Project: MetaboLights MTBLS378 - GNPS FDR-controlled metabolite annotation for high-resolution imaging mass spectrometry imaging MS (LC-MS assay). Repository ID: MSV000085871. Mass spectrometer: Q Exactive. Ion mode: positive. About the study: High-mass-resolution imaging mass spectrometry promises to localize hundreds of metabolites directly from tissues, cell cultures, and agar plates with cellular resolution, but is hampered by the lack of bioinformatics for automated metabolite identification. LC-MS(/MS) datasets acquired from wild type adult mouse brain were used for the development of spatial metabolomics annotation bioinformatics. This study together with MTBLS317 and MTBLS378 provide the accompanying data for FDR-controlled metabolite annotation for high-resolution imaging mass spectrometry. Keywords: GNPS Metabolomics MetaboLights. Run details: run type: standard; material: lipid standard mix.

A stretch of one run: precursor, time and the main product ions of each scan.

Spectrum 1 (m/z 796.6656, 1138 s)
59.061 195
60.082 412
116.107 31
184.074 999
253.071 81
337.200 66
655.566 155

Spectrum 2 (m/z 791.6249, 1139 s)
70.999 37
71.003 136
90.092 54
184.074 999
185.077 255
186.078 182
791.633 82

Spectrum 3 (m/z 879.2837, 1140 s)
181.072 36
184.074 373
237.080 999
238.081 419
311.100 79
312.098 33

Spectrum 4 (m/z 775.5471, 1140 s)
58.066 54
76.077 527
184.074 999
355.070 95
357.067 34
603.537 45
723.707 48
723.891 31

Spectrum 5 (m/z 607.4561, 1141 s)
57.071 52
71.086 104
163.076 88
181.050 372
191.070 40
207.065 54
209.081 304
235.060 96
253.071 999
271.081 53

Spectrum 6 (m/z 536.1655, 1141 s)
149.046 65
167.056 113
223.065 74
239.094 83
281.051 134
299.062 999
359.029 119
415.038 336
503.108 233
519.139 55

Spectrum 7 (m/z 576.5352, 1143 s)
58.086 52
103.995 66
168.162 74
177.055 729
195.066 313
195.123 87
206.908 68
213.077 150
233.117 999
251.128 128
269.139 110

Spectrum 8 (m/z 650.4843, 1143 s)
71.035 685
71.040 88
86.097 332
104.108 999
184.074 338
244.917 65
480.690 69
600.634 83
646.407 76

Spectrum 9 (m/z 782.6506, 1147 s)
71.086 41
184.074 999
185.077 143
253.071 358
254.074 267
255.078 99
264.040 91

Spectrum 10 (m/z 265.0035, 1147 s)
148.882 37
241.988 59
256.004 736
257.729 33
265.004 999

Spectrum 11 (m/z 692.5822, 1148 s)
163.150 33
184.074 363
196.103 34
245.227 35
263.238 221
281.231 36
299.238 47
317.248 474
335.259 999
377.309 40
475.976 43
577.522 272
619.813 41
630.554 37

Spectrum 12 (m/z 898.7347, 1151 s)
71.086 51
148.880 32
162.149 57
184.074 926
185.077 33
267.087 51
295.082 559
313.092 795
313.126 47
344.397 37
369.154 999
387.166 51
425.216 36
691.110 39
723.659 42

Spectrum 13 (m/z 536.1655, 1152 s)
70.964 131
149.045 61
167.056 110
223.065 53
239.094 69
281.052 132
297.083 35
299.062 999
359.028 133
415.037 311
503.108 202
519.138 41

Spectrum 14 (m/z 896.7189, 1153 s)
65.006 39
71.086 76
73.001 40
73.923 39
165.877 48
184.074 999
221.081 56
249.076 54
267.087 46
293.065 466
311.076 872
336.404 43
349.128 64
367.139 884
371.749 58
373.201 88
385.150 85
391.211 513
409.224 675
423.201 270
441.212 87
465.284 454
479.263 274
509.954 52
592.194 71
723.709 81
896.713 90

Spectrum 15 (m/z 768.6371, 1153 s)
104.108 50
181.086 31
184.074 644
235.060 49
253.071 999
267.087 40
271.081 230
383.210 31
723.601 34

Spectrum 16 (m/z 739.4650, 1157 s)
127.896 56
136.941 379
137.157 53
184.074 607
253.072 145
254.074 235
391.481 64
457.204 281
475.214 999
641.494 80
739.471 516

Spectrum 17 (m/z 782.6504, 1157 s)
184.074 999
185.077 140
253.072 34
264.040 144
309.281 36
723.598 37

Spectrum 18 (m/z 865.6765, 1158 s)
71.086 50
184.074 155
235.097 84
245.081 32
261.076 72
263.092 288
279.087 221
307.082 999
325.092 876
335.150 47
381.155 479

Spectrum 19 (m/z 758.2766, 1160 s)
58.066 133
70.978 386
73.048 52
91.058 293
149.045 278
167.056 488
184.074 467
221.085 397
225.044 210
239.095 999
295.104 49
299.063 596
341.021 56
355.070 629
359.028 367
400.987 79
415.038 208
418.998 409
429.090 488
475.004 939
489.058 423
493.016 172
503.108 73
563.075 525
607.135 180
651.201 75
695.208 362
723.586 66

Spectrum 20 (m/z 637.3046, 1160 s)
184.075 39
340.294 36
525.181 142
560.837 31
581.243 999
637.306 759

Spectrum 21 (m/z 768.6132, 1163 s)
89.021 31
104.107 71
184.073 999
259.243 216
440.651 52
484.968 45
627.810 48
719.161 47
768.610 220

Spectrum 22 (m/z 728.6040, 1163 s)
97.935 36
141.864 37
169.072 42
184.074 999
185.080 44
199.097 205
382.256 44
415.091 46
455.337 591
477.000 50
551.507 303
565.517 212
723.633 60

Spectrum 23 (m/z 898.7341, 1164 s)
71.050 71
71.086 48
184.074 190
267.086 75
285.097 91
295.081 363
313.092 999
323.150 40
331.103 63
341.158 63
351.143 51
369.155 509
387.166 91
499.290 61
898.725 32

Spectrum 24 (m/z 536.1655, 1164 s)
70.965 161
149.045 89
167.056 139
223.064 76
239.094 86
281.051 127
299.062 999
359.029 123
415.037 303
503.108 235

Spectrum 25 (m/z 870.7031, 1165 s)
70.975 35
71.086 31
184.073 60
267.087 87
285.097 80
295.081 374
313.092 999
331.103 66
341.160 34
351.144 33
369.155 281
387.165 48

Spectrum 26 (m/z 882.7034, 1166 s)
71.086 42
184.073 44
263.091 110
279.086 95
307.081 740
325.092 999
381.154 432

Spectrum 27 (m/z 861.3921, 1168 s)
63.975 34
71.086 39
91.058 40
180.196 40
184.073 999
185.077 59
215.868 43
257.784 51
277.856 44
377.126 91
381.689 47
395.131 60
616.326 52
688.604 49
723.637 61
745.477 356
767.458 739
825.417 195

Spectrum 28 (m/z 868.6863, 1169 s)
71.086 100
184.074 472
221.082 117
249.076 234
267.087 41
293.066 601
305.140 88
311.076 999
311.111 41
323.149 99
367.139 485
379.211 30
723.633 42

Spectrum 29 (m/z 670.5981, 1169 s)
70.985 395
71.086 47
184.075 57
214.938 31
281.175 999
299.187 168
355.070 109

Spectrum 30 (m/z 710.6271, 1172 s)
71.028 78
71.033 293
184.074 172
213.088 34
265.182 32
293.175 999
311.185 117
423.312 45
553.335 63
608.392 42
609.399 298
664.461 34
665.460 403

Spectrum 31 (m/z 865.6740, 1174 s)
71.086 44
184.074 169
235.097 85
261.076 80
263.092 130
279.086 150
289.070 86
297.097 114
307.081 739
325.092 999
335.149 70
343.103 39
353.160 43
363.144 90
381.155 364

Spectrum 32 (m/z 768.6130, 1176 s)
184.073 999
213.044 66
259.242 693
331.264 249
514.189 76
548.347 70
768.611 860

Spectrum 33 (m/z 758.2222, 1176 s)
149.045 88
167.056 109
221.084 105
225.043 87
239.095 217
281.051 158
295.103 55
299.062 999
341.017 40
355.070 330
359.028 316
415.037 275
429.089 427
503.108 331

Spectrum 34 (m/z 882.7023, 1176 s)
261.076 32
263.092 69
279.086 75
289.070 37
297.097 71
307.081 525
325.092 999
335.149 30
343.103 51
353.160 40
363.144 48
381.155 486
399.165 45

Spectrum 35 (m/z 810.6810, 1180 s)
86.097 58
184.074 999
238.279 68
264.268 83
265.272 90
319.190 75
347.186 86
365.196 859
421.256 230
476.764 69
629.607 66
630.611 190
648.617 75
723.749 118

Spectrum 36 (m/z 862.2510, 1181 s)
71.063 82
73.048 81
91.058 191
149.045 230
167.056 434
184.074 385
221.084 336
225.043 156
239.095 875
295.104 65
299.062 236
355.070 237
359.029 105
415.037 268
418.995 199
460.951 144
475.004 153
478.964 75
489.056 251
534.970 656
549.023 342
552.981 139
608.990 265
623.042 609
637.093 109
697.063 58
711.112 177
755.175 999

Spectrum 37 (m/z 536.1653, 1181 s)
149.045 52
167.056 141
223.064 40
239.096 69
281.051 157
299.062 999
359.029 100
415.037 331
503.108 237
519.142 41

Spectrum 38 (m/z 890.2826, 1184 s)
71.086 615
107.086 44
112.917 38
115.945 55
184.074 999
279.992 43
334.393 44
723.606 73
740.294 79
796.355 69

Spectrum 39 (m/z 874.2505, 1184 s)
62.916 44
74.892 43
91.058 94
149.045 88
167.056 315
184.074 999
221.084 71
225.043 77
239.096 460
299.062 66
355.071 84
418.994 61
475.004 97
489.058 62
534.972 246
549.017 96
552.982 52
608.986 331
623.040 77
723.790 76

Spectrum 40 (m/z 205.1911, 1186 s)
62.891 55
70.960 127
70.964 999
87.045 966
110.011 58
149.024 503
188.164 82
190.868 71
205.191 276

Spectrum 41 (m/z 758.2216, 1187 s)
58.066 45
91.058 40
149.045 83
167.055 123
184.074 122
221.085 96
225.043 87
239.095 265
281.051 148
295.104 86
299.062 999
341.018 32
355.070 335
359.029 348
369.123 42
415.037 262
429.089 426
503.109 314

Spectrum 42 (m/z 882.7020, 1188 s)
71.086 149
72.032 70
72.036 49
184.073 611
263.092 32
307.082 539
325.092 999
381.155 229
517.085 31
790.978 40

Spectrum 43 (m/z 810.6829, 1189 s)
86.097 31
184.073 999
264.269 105
265.273 111
366.200 33
530.140 35
614.611 37
632.620 37
794.669 116

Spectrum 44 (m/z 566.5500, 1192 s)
55.041 35
62.061 87
72.942 120
142.894 34
184.074 764
263.043 37
282.278 904
299.307 41
300.289 552
310.310 999
327.333 62
328.320 716
432.813 44

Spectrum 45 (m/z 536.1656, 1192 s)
149.045 92
167.056 158
223.064 51
239.096 61
281.052 162
297.083 46
299.062 999
359.028 109
415.037 345
503.109 242

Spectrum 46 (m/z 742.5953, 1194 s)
184.073 159
259.242 999
261.258 206
331.263 340
333.279 372
469.355 31
579.533 71

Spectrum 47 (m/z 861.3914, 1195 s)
68.922 45
71.086 51
184.074 999
217.205 50
223.064 95
239.094 52
299.062 214
300.064 53
370.031 53
602.761 64
646.034 62
723.790 67
723.924 60
745.477 335
767.459 887
825.418 332

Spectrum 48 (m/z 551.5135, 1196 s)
57.071 42
71.086 34
81.042 37
107.050 136
108.053 70
149.060 200
150.063 237
151.066 48
168.074 50
201.219 38
239.094 33
264.270 200
322.903 33
390.372 149
408.385 157
421.359 144
422.361 199
439.202 154
488.351 359
495.266 999

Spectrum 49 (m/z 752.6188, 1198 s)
90.092 40
149.060 514
184.073 330
205.122 999
219.175 578
261.185 60
297.112 63
315.122 151
333.098 34
333.136 36
335.040 31
353.175 188
361.096 40
371.186 50
379.103 45
419.353 32
431.263 33
560.308 34
723.801 50

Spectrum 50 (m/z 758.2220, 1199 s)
71.076 219
91.058 32
149.045 67
167.055 160
184.074 111
221.085 130
225.044 93
239.095 232
281.052 131
295.105 94
299.062 999
355.070 319
359.029 326
415.038 242
429.089 450
503.108 350
723.785 32

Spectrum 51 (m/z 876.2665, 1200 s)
91.058 149
149.045 89
167.056 310
184.073 999
221.085 130
225.044 103
239.095 607
253.111 148
299.063 259
355.071 501
359.028 76
371.103 94
415.037 101
418.997 86
429.090 87
460.954 107
487.381 72
489.061 72
534.972 487
548.999 97
552.978 79
563.035 81
608.986 96
623.037 288
637.050 183
755.181 98
769.198 429
781.894 79
